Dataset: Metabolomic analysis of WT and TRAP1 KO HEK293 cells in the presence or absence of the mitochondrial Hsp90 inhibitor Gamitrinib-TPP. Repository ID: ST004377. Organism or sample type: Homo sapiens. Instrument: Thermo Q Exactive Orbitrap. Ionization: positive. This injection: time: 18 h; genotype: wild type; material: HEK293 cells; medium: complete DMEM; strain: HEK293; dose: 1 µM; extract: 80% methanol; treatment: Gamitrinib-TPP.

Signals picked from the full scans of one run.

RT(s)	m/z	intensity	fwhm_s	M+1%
763	279.005	1.7e4	61	-
763	202.071	1.6e4	18	-
764	221.077	8.8e4	17	-
764	231.026	6.6e4	14	-
764	263.028	6.3e4	45	-
764	253.008	6.1e4	14	-
764	371.112	3.9e4	14	-
764	529.919	3.0e4	9	-
764	430.861	2.7e4	30	-
764	293.098	2.2e4	13	-
764	213.160	1.7e4	285	-
764	150.064	1.6e4	10	-
765	248.088	1.8e5	13	11
765	134.045	9.1e4	17	-
765	536.819	5.1e4	31	-
765	300.983	4.3e4	24	-
765	251.070	2.0e4	26	-
765	732.773	1.7e4	28	-
766	414.884	8.2e4	37	15
766	573.820	8.0e4	23	-
766	658.741	4.7e4	18	-
766	248.053	3.6e4	17	-
766	203.007	3.3e4	36	-
766	218.984	3.0e4	31	-
766	161.993	2.4e4	24	-
766	260.011	2.2e4	37	-
766	638.928	1.7e4	6	-
768	144.982	1.8e5	100	-
768	146.980	9.4e4	80	-
768	654.770	7.9e4	27	-
768	196.961	7.1e4	17	-
768	454.816	6.0e4	30	-
768	357.934	5.6e4	45	-
768	476.827	5.3e4	24	-
768	239.139	4.5e4	115	-
768	100.039	3.3e4	252	-
768	98.984	3.2e4	18	-
768	167.082	3.0e4	432	-
768	653.786	2.8e4	13	-
768	233.059	2.7e4	18	-
768	294.938	2.6e4	15	-
768	392.915	2.5e4	17	-
768	539.837	2.5e4	27	-
768	399.904	2.4e4	18	-
768	193.032	2.2e4	14	-
768	337.893	2.2e4	27	-
768	311.964	2.1e4	13	-
769	400.900	7.7e4	15	-
769	396.861	5.2e4	42	-
769	514.837	5.0e4	24	-
769	493.854	4.7e4	27	-
769	140.011	4.4e4	17	-
769	816.685	3.5e4	30	-
769	373.911	2.6e4	46	-
769	409.941	2.3e4	14	-
769	316.961	2.1e4	46	-
770	353.920	1.9e5	32	-
770	531.864	7.6e4	26	-
770	324.059	7.4e4	18	-
770	557.860	5.7e4	28	-
770	414.897	5.2e4	26	-
770	556.793	4.7e4	22	-
770	116.011	4.4e4	17	-
770	629.840	3.4e4	26	-
770	106.050	3.1e4	41	-
770	192.023	2.7e4	15	-
770	120.966	2.5e4	28	-
770	507.918	2.3e4	13	-
770	202.107	2.0e4	382	-
770	100.021	1.8e4	9	-
770	637.827	1.6e4	9	-
772	540.834	1.1e5	28	-
772	218.943	5.8e4	24	-
772	671.797	3.8e4	23	-
772	213.016	2.3e4	17	-
772	200.032	1.9e4	14	-
773	578.775	9.6e4	30	-
773	323.091	4.5e4	18	-
773	634.797	2.7e4	36	-
773	680.723	2.2e4	26	-
773	183.102	1.8e4	42	-
773	556.864	1.7e4	10	-
774	260.053	3.7e4	18	-
774	811.730	3.0e4	26	-
775	206.066	1.1e5	14	-
775	498.809	6.9e4	42	-
775	697.793	2.9e4	30	-
775	600.800	2.6e4	45	-
775	656.778	2.4e4	30	-
775	256.928	2.2e4	41	-
775	736.719	2.0e4	35	-
777	278.063	5.6e4	22	-
777	413.887	2.1e4	43	-
777	638.741	1.7e4	28	-
778	676.752	6.6e4	32	-
778	410.123	2.9e4	13	-
778	243.144	2.5e4	14	-
778	838.668	2.4e4	32	-
779	243.026	1.5e5	21	-
779	291.130	9.0e4	13	-
779	680.766	2.8e4	24	-
779	778.702	2.0e4	26	-
779	678.759	1.9e4	30	-
779	782.715	1.8e4	26	-
781	450.165	2.1e4	13	-
782	460.824	2.2e5	32	7
782	261.037	1.3e5	19	-
782	283.019	9.5e4	21	-
782	338.902	7.4e4	50	-
782	324.129	6.2e4	13	-
782	562.816	5.4e4	36	-
782	460.867	4.8e4	46	-
782	476.798	4.4e4	32	-
782	698.734	4.0e4	39	-
782	580.783	2.4e4	33	-
782	584.798	2.1e4	36	-
782	111.067	1.8e4	357	-
782	561.819	1.7e4	33	-
783	358.876	2.6e5	48	-
783	240.925	2.0e5	57	-
783	436.879	4.7e4	39	-
783	482.806	3.9e4	36	-
783	558.801	3.5e4	36	-
783	702.749	3.4e4	33	-
783	534.856	1.9e4	36	-
783	724.731	1.7e4	26	-
785	600.757	3.2e4	33	-
785	282.924	2.9e4	46	-
785	436.866	2.5e4	46	-
785	368.138	1.8e4	16	-
786	242.642	1.0e5	18	-
786	424.156	2.8e4	14	-
786	154.061	2.3e4	120	-
786	618.768	1.7e4	23	-
787	305.080	1.4e5	21	12
787	397.145	2.3e4	25	-
788	367.135	1.0e5	23	-
788	290.063	2.3e4	17	-
788	374.850	2.0e4	45	-
790	313.029	5.7e4	19	-
790	219.005	5.1e4	17	-
790	237.016	3.0e4	15	-
791	273.037	1.3e5	18	-
791	322.107	2.9e4	17	-
791	308.074	2.4e4	18	-
794	291.048	4.3e4	18	-
794	172.060	3.1e4	17	-
794	265.056	2.9e4	32	-
794	617.827	2.7e4	42	-
794	530.012	2.0e4	12	-
794	389.117	1.8e4	14	-
794	226.071	1.7e4	12	-
795	190.071	1.7e5	15	8
795	243.074	1.5e5	35	-
795	274.092	1.2e5	15	16
795	304.906	3.8e4	32	-
795	458.861	3.3e4	31	-
795	426.091	2.8e4	12	-
795	379.916	2.3e4	52	-
795	432.035	2.1e4	9	-
795	256.175	1.7e4	154	-
795	185.092	1.7e4	48	-
796	452.054	1.3e5	13	14
796	348.069	6.7e4	14	-
796	551.994	3.7e4	13	-
796	77.527	3.3e4	17	-
796	354.077	3.2e4	12	-
796	85.028	2.8e4	14	-
796	689.964	2.4e4	8	-
796	336.110	2.4e4	13	-
796	468.028	2.2e4	12	-
796	573.976	2.2e4	9	-
796	644.764	1.8e4	28	-
796	520.834	1.8e4	35	-
797	500.023	2.2e4	17	-
797	310.142	1.8e4	10	-
797	214.071	1.7e4	14	-
799	186.016	2.5e5	18	-
799	207.998	5.5e4	15	-
799	256.899	3.2e4	44	-
799	427.095	3.0e4	13	-
799	572.013	2.4e4	12	-
799	504.831	2.2e4	56	-
799	550.032	2.0e4	12	-
799	136.022	1.8e4	386	-
800	303.048	6.3e4	27	-
800	500.817	4.0e4	27	-
800	622.782	3.3e4	38	-
800	402.840	2.6e4	30	-
800	384.872	2.3e4	49	-
800	203.183	2.1e4	393	-
801	296.097	1.0e5	18	9
801	418.843	4.9e4	41	-
801	159.076	4.7e4	18	-
801	278.910	3.8e4	32	-
801	520.791	2.2e4	43	-
801	318.079	1.6e4	10	-
803	353.119	1.2e5	16	15
803	478.835	7.3e4	36	-
803	396.832	2.8e4	32	-
